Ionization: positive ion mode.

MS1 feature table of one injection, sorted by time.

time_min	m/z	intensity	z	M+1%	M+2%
6.17	240.099	1.6e4	1	11	-
6.17	597.280	1.5e4	1	32	-
6.17	515.313	1.4e4	2	52	-
6.17	268.660	1.3e4	2	28	-
6.17	336.220	1.2e4	1	18	-
6.17	534.401	1.2e4	1	31	-
6.17	301.634	9.4e3	-	-	-
6.17	484.791	7.7e3	2	55	-
6.17	280.170	7.6e3	-	-	-
6.17	564.314	7.0e3	1	31	20
6.17	259.658	5.4e3	2	38	-
6.18	452.706	3.0e4	1	16	-
6.18	237.626	2.2e4	2	20	-
6.18	155.070	1.6e4	-	-	-
6.18	457.883	1.6e4	-	-	-
6.18	452.813	1.3e4	-	-	-
6.18	441.301	1.1e4	1	21	-
6.18	261.130	8.6e3	-	-	-
6.18	480.575	8.4e3	-	-	-
6.18	536.240	6.6e3	-	-	-
6.18	145.121	5.8e3	-	-	-
6.18	173.080	5.3e3	-	-	-
6.18	246.109	5.2e3	-	-	-
6.18	462.804	5.0e3	-	-	-
6.18	458.947	2.1e4	-	-	-
6.18	229.136	2.0e4	2	35	-
6.18	217.107	9.0e3	-	-	-
6.18	273.169	7.1e3	-	-	-
6.21	332.331	1.9e4	-	-	-
6.21	333.331	5.2e3	-	-	-
6.22	231.904	5.0e3	-	-	-
6.22	259.631	4.9e3	-	-	-
6.23	184.002	9.6e3	-	-	-
6.23	478.322	2.8e4	-	-	-
6.23	255.945	9.2e3	-	-	-
6.23	359.189	4.9e3	-	-	-
6.24	303.231	2.7e4	1	19	-
6.24	285.221	5.3e3	-	-	-
6.24	231.907	5.3e3	-	-	-
6.24	124.086	3.1e4	-	-	-
6.24	504.308	2.1e4	1	24	-
6.24	99.512	5.1e3	-	-	-
6.25	413.250	2.6e4	1	21	7
6.25	796.536	1.3e4	1	40	14
6.25	399.769	7.5e3	2	53	-
6.25	272.933	6.1e3	-	-	-
6.25	796.542	1.2e4	1	43	15
6.25	115.962	6.7e3	-	-	-
6.26	292.653	3.8e4	2	29	-
6.26	90.507	1.3e4	-	-	-
6.26	630.306	6.4e3	1	36	-
6.27	336.311	2.8e4	-	-	-
6.27	255.628	1.6e4	-	-	-
6.27	757.470	1.2e4	1	41	-
6.27	329.208	8.3e3	-	-	-
6.27	291.253	4.2e4	1	16	-
6.27	357.260	4.0e4	1	18	-
6.27	473.264	1.9e4	2	45	-
6.27	538.245	1.1e4	-	-	-
6.27	151.096	1.1e4	1	16	-
6.27	365.135	1.0e4	-	-	-
6.27	555.233	6.1e3	-	-	-
6.27	380.336	5.9e3	1	27	-
6.27	288.600	5.8e3	-	-	-
6.27	783.567	5.6e3	-	-	-
6.27	247.633	5.2e3	-	-	-
6.27	510.212	5.2e3	-	-	-
6.28	335.278	2.9e4	-	-	-
6.28	603.297	2.1e4	-	-	-
6.28	454.678	1.7e4	-	-	-
6.28	490.222	1.1e4	1	21	-
6.28	282.277	9.9e3	-	-	-
6.28	945.527	8.9e3	1	40	-
6.28	472.214	8.1e3	-	-	-
6.28	433.229	7.6e3	1	26	-
6.28	375.202	7.1e3	-	-	-
6.28	713.443	3.4e4	1	30	8
6.28	513.262	2.0e4	2	40	-
6.28	450.354	1.1e4	1	33	-
6.28	505.274	7.9e3	2	50	-
6.28	412.775	4.8e3	-	-	-
6.29	486.300	2.1e4	2	61	-
6.29	797.976	1.2e4	1	24	-
6.29	259.147	9.1e3	-	-	-
6.29	993.124	8.6e3	1	44	-
6.29	540.315	8.5e3	-	-	-
6.29	472.768	7.5e3	-	-	-
6.29	752.939	9.3e3	1	40	-
6.29	647.434	8.8e3	-	-	-
6.29	971.591	8.6e3	1	68	-
6.29	487.298	7.6e3	-	-	-
6.29	463.764	6.3e3	2	44	-
6.29	495.789	5.7e3	-	-	-
6.30	503.275	1.5e4	-	-	-
6.30	482.737	1.4e4	2	42	-
6.30	277.665	1.1e4	-	-	-
6.30	582.299	9.0e3	-	-	-
6.30	926.515	8.4e3	1	47	-
6.30	586.307	7.0e3	-	-	-
6.30	990.118	6.0e3	-	-	-
6.30	982.126	5.6e3	1	39	-
6.31	258.640	1.9e4	-	-	-
6.31	177.957	1.8e4	-	-	-
6.31	269.160	1.8e4	-	-	-
6.31	374.191	1.4e4	2	46	-
6.31	534.791	1.4e4	-	-	-
6.31	527.299	1.3e4	-	-	-
6.31	595.259	7.0e3	1	38	-
6.31	685.391	6.9e3	1	38	-
6.31	774.465	5.9e3	-	-	-
6.31	516.649	5.7e3	3	73	-
6.31	681.417	5.5e3	3	130	-
6.31	564.771	5.4e3	-	-	-
6.31	981.640	4.9e3	-	-	-
6.31	500.676	3.7e4	-	-	-
6.31	500.855	3.2e4	-	-	-
6.31	763.258	2.2e4	2	88	-
6.31	289.177	2.1e4	2	44	-
6.31	269.163	2.0e4	-	-	-
6.31	258.643	1.9e4	-	-	-
6.31	992.241	1.8e4	-	-	-
6.31	599.690	1.8e4	-	-	-
6.31	771.965	1.7e4	2	75	-
6.31	351.201	1.6e4	3	62	-
6.31	522.794	1.4e4	1	38	-
6.31	297.147	1.4e4	-	-	-
6.31	342.336	1.2e4	1	22	-
6.31	992.395	9.6e3	-	-	-
6.31	796.971	9.4e3	-	-	-
6.31	730.405	8.8e3	1	35	-
6.31	159.947	7.7e3	-	-	-
6.31	270.144	7.5e3	-	-	-
6.31	268.824	7.4e3	-	-	-
6.31	291.617	7.3e3	2	29	-
6.31	517.814	6.6e3	-	-	-
6.31	298.146	6.2e3	-	-	-
6.31	136.930	5.8e3	-	-	-
6.32	267.943	4.2e4	-	-	-
6.32	259.658	3.7e4	2	39	-
6.32	269.647	2.6e4	-	-	-
6.32	499.581	2.6e4	-	-	-
6.32	499.471	2.5e4	-	-	-
6.32	525.297	2.5e4	2	42	-
6.32	517.312	2.2e4	-	-	-
6.32	521.639	1.4e4	3	65	-
6.32	516.047	1.3e4	-	-	-
6.32	297.152	1.2e4	-	-	-
6.32	805.465	1.2e4	1	39	-
6.32	507.552	1.1e4	-	-	-
6.32	485.776	1.0e4	-	-	-
6.32	268.318	1.0e4	-	-	-
6.32	997.673	9.7e3	1	43	-
6.32	502.345	9.6e3	-	-	-
6.32	543.271	8.9e3	2	57	-
6.32	289.675	7.8e3	-	-	-
6.32	336.219	7.8e3	-	-	-
6.32	478.553	7.8e3	-	-	-
6.32	140.544	7.2e3	-	-	-
6.32	296.056	6.1e3	-	-	-
6.32	143.952	4.8e3	-	-	-
6.32	564.314	2.7e4	1	30	-
6.32	518.732	2.1e4	-	-	-
6.32	444.368	1.2e4	1	27	-
6.32	543.279	9.7e3	2	53	-
6.32	773.965	9.1e3	-	-	-
6.32	566.292	8.1e3	-	-	-
6.32	275.634	7.6e3	-	-	-
6.32	603.408	7.2e3	-	-	-
6.32	641.366	7.0e3	1	45	-
6.32	314.028	5.7e3	-	-	-
6.32	730.897	4.9e3	-	-	-
6.33	277.151	2.1e4	-	-	-
6.33	557.797	1.6e4	2	46	-
6.33	565.783	1.3e4	-	-	-
6.33	557.288	8.0e3	-	-	-
6.33	148.532	7.0e3	-	-	-
6.33	535.788	5.0e3	1	56	-
6.33	597.282	4.0e4	-	-	-
6.33	765.979	3.5e4	2	98	-
6.33	775.984	2.1e4	2	90	-
6.33	797.473	1.5e4	1	55	-
6.33	598.277	1.2e4	1	22	-
6.33	805.967	1.0e4	-	-	-
6.33	602.273	9.1e3	-	-	-
6.33	768.002	5.2e3	2	105	-
6.34	277.154	2.1e4	-	-	-
6.34	301.634	1.9e4	2	40	-
6.34	240.099	1.1e4	-	-	-
6.34	318.614	9.1e3	-	-	-
6.34	788.983	8.2e3	2	101	-
6.34	664.242	4.9e3	-	-	-
6.34	559.383	1.2e4	-	-	-
6.34	318.117	8.9e3	-	-	-
6.34	586.302	7.6e3	1	36	-
6.34	570.356	7.5e3	1	26	-
6.34	424.341	5.5e3	-	-	-
6.34	665.259	4.8e3	-	-	-
6.35	522.589	2.4e4	-	-	-
6.35	603.296	2.0e4	1	23	15
6.35	604.436	5.6e3	-	-	-
6.35	606.308	1.4e4	1	28	-
6.35	299.166	6.9e3	-	-	-
6.35	618.245	5.2e3	-	-	-
6.36	400.546	3.0e4	1	7	-
6.36	560.410	9.7e3	1	29	-
6.36	532.620	7.9e3	-	-	-
6.36	322.634	6.1e3	-	-	-
6.36	435.306	5.4e3	2	56	-
6.36	365.136	1.1e4	1	25	-
6.36	270.316	5.2e3	-	-	-
6.37	471.330	3.0e4	-	-	-
6.37	516.385	1.5e4	1	28	-
6.37	488.583	8.1e3	-	-	-
6.37	509.285	6.6e3	1	30	-
6.37	81.520	2.0e4	-	-	-
6.37	408.289	1.1e4	1	29	-
6.37	123.040	8.8e3	-	-	-
6.37	437.201	7.7e3	-	-	-
6.37	130.966	7.7e3	-	-	-
6.37	61.008	7.2e3	-	-	-
6.37	465.258	6.0e3	-	-	-
6.37	315.179	5.4e3	-	-	-
6.38	427.305	3.7e4	-	-	-
6.38	472.361	2.6e4	-	-	-
6.38	286.310	9.4e3	1	20	-
6.38	255.942	7.1e3	-	-	-
6.38	156.040	5.6e3	-	-	-
6.38	383.278	2.9e4	-	-	-
6.38	428.334	2.5e4	1	22	-
6.38	384.306	1.2e4	1	22	-
6.38	143.995	1.1e4	-	-	-
6.38	271.154	1.1e4	1	21	-
6.38	399.772	7.8e3	-	-	-
6.38	547.233	6.8e3	-	-	-
6.38	356.279	6.3e3	-	-	-
6.39	214.917	2.5e4	-	-	-
6.39	97.991	2.4e4	-	-	-
6.39	317.207	1.5e4	1	20	-
6.39	112.977	1.0e4	-	-	-
6.39	337.272	9.4e3	1	24	-
6.39	531.269	5.7e3	-	-	-
6.39	239.966	5.4e3	-	-	-
6.39	110.008	1.1e4	-	-	-
6.39	473.265	1.0e4	1	24	-
6.39	167.012	7.8e3	-	-	-
6.39	255.945	6.6e3	-	-	-
6.39	128.019	5.5e3	-	-	-
6.39	327.248	5.2e3	-	-	-
6.39	530.323	4.9e3	-	-	-
6.40	124.086	3.1e4	-	-	-
6.40	84.960	2.1e4	-	-	-
6.40	142.976	2.1e4	-	-	-
6.40	303.232	9.4e3	-	-	-
6.40	277.216	7.1e3	-	-	-
6.40	507.297	8.3e3	2	39	-
6.42	470.383	6.7e3	-	-	-
6.42	284.330	1.4e4	1	18	-
6.42	725.554	8.7e3	-	-	-
6.42	572.369	6.8e3	1	34	-
6.43	673.375	1.2e4	1	36	-
6.43	581.251	5.2e3	-	-	-
6.43	629.313	2.3e4	1	28	-
6.43	251.642	2.0e4	2	41	-
6.43	536.230	9.7e3	-	-	-
6.43	278.604	8.9e3	-	-	-
6.43	301.605	7.7e3	2	35	-
6.43	668.420	6.8e3	-	-	-
6.43	252.643	5.3e3	-	-	-
6.43	305.245	5.1e3	-	-	-
6.44	260.133	3.7e4	-	-	-
6.44	480.817	3.2e4	1	42	-
6.44	457.201	1.9e4	1	22	-
6.44	498.230	1.8e4	-	-	-
6.44	644.261	6.9e3	-	-	-
6.44	481.930	5.6e3	-	-	-
6.44	645.278	5.4e3	-	-	-
6.44	510.272	5.2e3	2	62	-
6.44	539.277	2.0e4	2	46	-
6.44	544.757	1.4e4	-	-	-
6.44	531.289	9.8e3	2	41	-
6.44	959.604	8.5e3	1	54	-
6.44	331.125	6.9e3	-	-	-
6.44	508.751	6.5e3	2	53	-
6.44	529.292	6.3e3	-	-	-
6.45	322.631	2.8e4	2	32	-
6.45	623.297	2.1e4	1	27	-
6.45	308.294	1.7e4	1	21	-
6.45	314.642	1.1e4	2	45	-
6.45	778.939	7.9e3	-	-	-
6.45	372.346	7.4e3	-	-	-
6.45	508.757	7.3e3	2	47	-
6.45	779.430	6.9e3	2	52	-
6.45	498.783	5.5e3	-	-	-
6.45	368.353	5.3e3	-	-	-
6.45	512.317	2.3e4	2	65	-
6.45	486.267	1.5e4	-	-	-
6.45	426.568	1.3e4	-	-	-
6.45	791.964	6.8e3	2	99	-
6.45	321.208	6.2e3	-	-	-
6.45	628.289	5.7e3	-	-	-
6.45	489.781	5.2e3	1	43	-
6.46	561.312	2.3e4	-	-	-
6.46	323.130	8.8e3	2	46	-
6.46	757.920	8.4e3	2	79	-
6.46	836.501	7.8e3	2	82	-
6.46	489.773	6.0e3	-	-	-
6.46	478.277	4.0e4	2	44	-
6.46	289.651	2.8e4	2	29	-
6.46	288.642	7.0e3	-	-	-
6.46	917.597	6.1e3	1	45	-
6.46	470.287	6.0e3	2	61	-
6.46	578.280	4.8e3	-	-	-
6.47	523.001	3.3e4	-	-	-
6.47	955.545	2.1e4	1	47	15
6.47	526.887	1.9e4	-	-	-
6.47	552.318	1.9e4	2	55	-
6.47	280.959	1.5e4	-	-	-
6.47	373.870	1.5e4	3	57	-
6.47	550.311	1.4e4	2	48	-
6.47	271.653	1.0e4	-	-	-
6.47	290.639	9.8e3	2	38	-
6.47	288.638	8.0e3	-	-	-
6.47	525.573	7.3e3	-	-	-
6.47	583.814	5.7e3	-	-	-
6.47	591.800	4.8e3	-	-	-
6.47	533.842	2.8e4	2	35	-
6.47	184.073	2.7e4	-	-	-
6.47	373.875	1.6e4	3	53	-
6.47	282.652	1.5e4	-	-	-
6.47	528.360	1.4e4	-	-	-
6.47	759.971	1.0e4	2	86	-
6.47	794.013	9.0e3	2	102	-
6.47	562.311	8.0e3	-	-	-
6.47	458.271	5.8e3	-	-	-
6.47	368.544	5.2e3	3	78	-
6.48	438.785	4.0e4	1	46	-
6.48	491.313	3.1e4	2	62	-
6.48	284.292	1.5e4	-	-	-
6.48	590.330	1.4e4	1	38	-
6.48	717.946	1.3e4	2	80	-
6.48	770.961	1.2e4	2	81	-
6.48	510.287	1.1e4	2	62	-
6.48	508.286	1.1e4	-	-	-
6.48	805.002	1.1e4	2	98	-
6.48	364.260	9.9e3	-	-	-
6.48	239.636	8.2e3	-	-	-
6.48	981.605	7.9e3	1	64	30
6.48	251.149	6.4e3	-	-	-
6.48	439.896	6.3e3	-	-	-
6.48	509.282	6.2e3	2	50	-
6.48	998.091	5.5e3	1	35	-
6.48	782.009	5.1e3	-	-	-
6.48	499.530	4.8e3	-	-	-
6.48	457.270	3.3e4	2	46	-
6.48	456.219	1.7e4	-	-	-
6.48	420.286	1.7e4	1	24	-
6.48	284.295	1.5e4	1	20	-
6.48	417.235	1.4e4	1	18	-
6.48	913.529	1.3e4	1	44	15
6.48	518.773	1.2e4	-	-	-
6.48	477.779	8.5e3	-	-	-
6.48	736.913	7.9e3	2	87	-
6.48	230.638	7.9e3	2	43	-
6.48	806.002	7.3e3	-	-	-
6.48	482.585	6.4e3	-	-	-
6.48	507.285	6.1e3	-	-	-
6.48	875.585	5.7e3	-	-	-
6.49	474.230	1.1e4	-	-	-
6.49	479.298	8.0e3	2	44	-
6.49	260.658	3.0e4	2	27	-
6.49	522.253	1.2e4	-	-	-
6.49	506.278	9.0e3	-	-	-
6.49	257.598	7.1e3	-	-	-
6.49	247.630	5.0e3	-	-	-
6.49	451.209	4.8e3	-	-	-
6.50	480.565	2.8e4	-	-	-
6.50	260.149	1.6e4	-	-	-
6.50	331.623	7.0e3	-	-	-
6.50	612.321	5.2e3	1	30	-
6.50	530.324	1.1e4	-	-	-
6.50	566.322	5.8e3	-	-	-
6.52	564.295	7.7e3	1	32	-
6.52	267.648	5.3e3	-	-	-
6.52	305.662	2.3e4	2	29	-
6.52	548.371	1.3e4	1	30	-
6.52	298.347	1.0e4	1	21	-
6.53	533.387	9.7e3	-	-	-
6.53	300.992	8.6e3	1	21	-
6.53	363.317	5.7e3	-	-	-
6.53	518.257	2.0e4	1	22	-
6.53	480.533	1.3e4	-	-	-
6.53	758.566	5.2e3	-	-	-
6.54	414.357	7.1e3	1	26	-
6.54	362.238	5.6e3	-	-	-
6.54	331.131	5.5e3	-	-	-
6.55	406.275	2.2e4	1	20	-
6.55	468.308	8.4e3	1	22	-
6.56	361.233	1.8e4	-	-	-
6.56	411.093	1.6e4	1	33	21
6.56	489.279	1.4e4	1	35	-
